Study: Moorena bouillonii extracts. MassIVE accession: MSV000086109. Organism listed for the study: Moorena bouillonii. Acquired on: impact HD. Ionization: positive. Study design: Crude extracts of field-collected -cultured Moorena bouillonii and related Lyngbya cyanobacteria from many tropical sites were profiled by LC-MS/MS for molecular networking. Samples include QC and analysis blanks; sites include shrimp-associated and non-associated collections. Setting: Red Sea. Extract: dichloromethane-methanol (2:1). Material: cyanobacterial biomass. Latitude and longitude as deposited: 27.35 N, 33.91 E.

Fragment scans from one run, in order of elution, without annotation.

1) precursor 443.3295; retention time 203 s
443.3273 100
399.1544 4

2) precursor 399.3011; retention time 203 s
399.2998 100
115.9339 13
133.9434 7
295.9640 4
212.8996 4
151.9585 4

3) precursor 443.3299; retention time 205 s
443.3273 100
166.0489 3

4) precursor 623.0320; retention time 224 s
623.0316 100
540.0043 89
477.9854 36
558.0153 29
393.9644 21
475.9900 20
455.9819 17
413.9704 14
415.9659 12
331.9435 12
541.0076 10
351.9504 9
289.9306 7
457.9792 6
353.9467 4
329.9470 4
291.9259 4
395.9594 4
269.9244 4
290.9143 4
311.9361 4
287.9350 4

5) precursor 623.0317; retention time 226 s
623.0317 100
540.0038 89
477.9850 35
558.0156 30
475.9899 22
393.9640 20
455.9828 18
413.9705 14
415.9663 12
331.9437 11
541.0059 10
351.9508 9
289.9309 7
457.9779 5
269.9240 4
478.9821 4
395.9599 4
353.9457 4
287.9344 4
290.9147 4
329.9484 4
291.9265 4
333.9408 4
373.9572 4
125.9654 4

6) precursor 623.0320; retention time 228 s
623.0319 100
540.0040 94
477.9854 36
558.0154 29
393.9633 22
475.9896 21
455.9827 19
415.9659 13
413.9704 12
541.0068 12
331.9438 11
351.9506 8
457.9794 6
289.9318 6
290.9160 5
269.9236 5
353.9476 5
395.9615 4
287.9341 4
291.9275 4
478.9818 4
373.9572 4
329.9487 4
333.9386 4

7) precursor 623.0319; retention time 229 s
623.0317 100
540.0035 85
477.9855 33
558.0150 31
475.9905 18
455.9825 18
393.9632 18
413.9709 13
415.9660 13
331.9439 10
541.0069 9
351.9514 7
289.9311 6
457.9787 5
353.9457 5
291.9269 4
395.9595 4
290.9157 4
269.9223 4

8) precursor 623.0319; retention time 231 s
623.0317 100
540.0039 89
477.9854 32
558.0153 30
475.9898 20
393.9639 20
455.9827 18
413.9707 13
415.9664 13
331.9442 11
541.0068 9
351.9506 8
457.9794 6
289.9315 5
353.9465 5
269.9228 5
373.9563 4
478.9822 4
395.9598 4
287.9352 4
333.9402 4

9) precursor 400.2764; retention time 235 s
400.2759 100
133.9459 4
304.2507 4
247.9168 4
115.9321 3
321.1884 3

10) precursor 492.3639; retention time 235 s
130.0972 100
394.2873 16
492.3651 11
131.1002 9
376.2776 6
306.2702 5
145.0773 5
135.0905 4
147.0954 4
121.0747 4
159.0945 3
133.0764 3

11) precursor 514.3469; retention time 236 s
514.3470 100
426.3270 34
427.3301 10
428.3360 1
454.3228 1

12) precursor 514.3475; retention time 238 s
514.3472 100
426.3288 38
427.3327 11
428.3381 3
454.3246 2
